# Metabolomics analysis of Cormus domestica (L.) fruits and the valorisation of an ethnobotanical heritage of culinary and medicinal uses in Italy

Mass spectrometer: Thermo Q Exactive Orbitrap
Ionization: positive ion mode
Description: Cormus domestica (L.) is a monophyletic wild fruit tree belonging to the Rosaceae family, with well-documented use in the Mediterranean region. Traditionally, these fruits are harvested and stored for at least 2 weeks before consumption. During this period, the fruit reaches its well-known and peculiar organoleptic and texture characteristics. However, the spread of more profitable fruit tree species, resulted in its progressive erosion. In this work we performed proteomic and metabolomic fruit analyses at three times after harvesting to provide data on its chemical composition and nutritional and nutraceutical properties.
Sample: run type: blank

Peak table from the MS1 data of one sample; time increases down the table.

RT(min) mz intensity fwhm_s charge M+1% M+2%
6.87 219.0473 4.5e5 4 - - -
6.87 162.9915 1.3e6 5 - - -
6.87 143.0336 6.6e5 4 - - -
6.88 315.1778 1.2e6 6 - - -
6.88 299.1101 5.2e5 5 - - -
6.88 293.1957 2.9e5 5 - - -
6.88 241.1044 4.9e5 4 - - -
6.89 221.1146 1.3e6 4 - - -
6.89 213.1485 3.7e5 6 - - -
6.91 331.2169 9.2e5 4 1 27 -
6.91 223.1691 7.0e5 4 - - -
6.91 299.1464 5.8e5 6 - - -
6.92 263.1617 1.0e6 4 1 14 -
6.93 179.1037 6.7e5 3 - - -
6.94 143.0335 6.1e5 2 - - -
6.94 127.0752 3.5e5 7 - - -
6.94 263.2004 2.7e5 3 - - -
6.95 162.9915 1.4e6 6 - - -
6.95 277.1409 2.0e6 4 1 14 -
6.95 181.1224 8.9e5 4 - - -
6.95 143.0335 6.3e5 1 - - -
6.95 203.1039 4.8e5 3 - - -
6.96 237.1483 8.7e5 4 - - -
6.97 216.1593 4.3e5 3 - - -
6.98 238.1411 3.8e5 3 - - -
6.98 264.2321 3.5e5 3 - - -
6.98 197.1538 2.7e5 6 - - -
6.99 177.9806 1.7e6 196 - - -
7.00 253.1408 1.3e6 5 1 12 -
7.00 193.1195 7.5e5 6 - - -
7.01 302.2325 4.1e5 3 - - -
7.01 231.1589 3.4e5 4 - - -
7.01 225.1094 1.1e6 4 - - -
7.01 143.0335 6.4e5 1 - - -
7.01 274.2011 3.9e5 4 - - -
7.02 279.1566 1.2e6 5 1 16 -
7.03 191.1039 7.5e5 4 - - -
7.05 98.9841 1.6e6 7 - - -
7.05 236.1854 1.4e6 4 - - -
7.05 162.9915 1.3e6 2 - - -
7.05 273.1182 7.4e5 3 - - -
7.05 248.1853 6.5e5 3 - - -
7.05 163.1327 6.2e5 4 - - -
7.05 329.1569 2.9e5 5 - - -
7.05 181.0499 2.7e5 116 - - -
7.05 145.1222 1.3e6 3 - - -
7.05 313.0623 8.0e5 3 - - -
7.05 149.0807 5.2e5 3 - - -
7.05 307.0683 4.2e5 3 - - -
7.06 234.1697 1.7e6 3 - - -
7.06 280.2117 8.6e5 3 - - -
7.06 305.0681 8.4e5 3 - - -
7.06 431.2614 8.2e5 3 - - -
7.06 143.0335 6.9e5 3 - - -
7.06 315.0592 5.0e5 3 - - -
7.06 317.0580 3.9e5 3 - - -
7.06 149.0232 3.5e5 34 - - -
7.06 295.1128 2.8e5 3 - - -
7.06 233.0911 1.7e6 6 - - -
7.06 266.1962 1.3e6 3 - - -
7.06 230.1324 3.1e5 3 - - -
7.06 195.1382 2.9e5 46 - - -
7.07 211.1091 1.0e6 5 1 17 -
7.07 155.0467 5.0e5 6 - - -
7.08 97.1011 3.9e5 36 - - -
7.08 180.9792 2.9e5 270 - - -
7.08 127.0749 3.3e5 2 - - -
7.08 255.0728 2.7e5 6 - - -
7.09 143.1065 8.4e5 5 - - -
7.09 219.1352 5.2e5 3 - - -
7.10 127.0752 3.9e5 7 - - -
7.10 155.1065 1.5e6 5 1 10 -
7.11 177.0883 1.3e6 4 - - -
7.11 305.1722 3.9e5 4 - - -
7.11 223.1687 2.7e5 7 - - -
7.13 233.1146 5.0e5 3 - - -
7.13 211.1299 8.3e5 9 - - -
7.13 143.0335 6.3e5 4 - - -
7.14 162.9915 1.4e6 6 - - -
7.16 230.1749 3.0e5 4 - - -
7.17 265.1773 4.0e5 6 - - -
7.18 159.1167 3.4e5 4 - - -
7.18 271.1303 3.0e5 3 - - -
7.18 217.1196 6.2e5 3 - - -
7.20 171.1377 5.1e5 7 - - -
7.21 115.0389 5.8e5 25 - - -
7.21 315.1777 5.7e5 4 - - -
7.21 279.1566 2.5e6 4 1 18 -
7.21 127.0744 2.9e5 2 - - -
7.22 123.0803 1.4e6 4 - - -
7.22 239.1641 1.1e6 4 1 15 -
7.22 145.0494 2.6e6 3 - - -
7.22 221.1534 4.7e5 5 - - -
7.22 302.2324 3.9e5 3 - - -
7.23 249.1095 3.0e5 7 - - -
7.23 277.1409 1.6e6 4 1 17 -
7.23 143.0335 6.6e5 5 - - -
7.23 149.0343 4.2e5 13 - - -
7.23 300.2168 3.3e5 3 - - -
7.23 273.1009 2.8e5 3 - - -
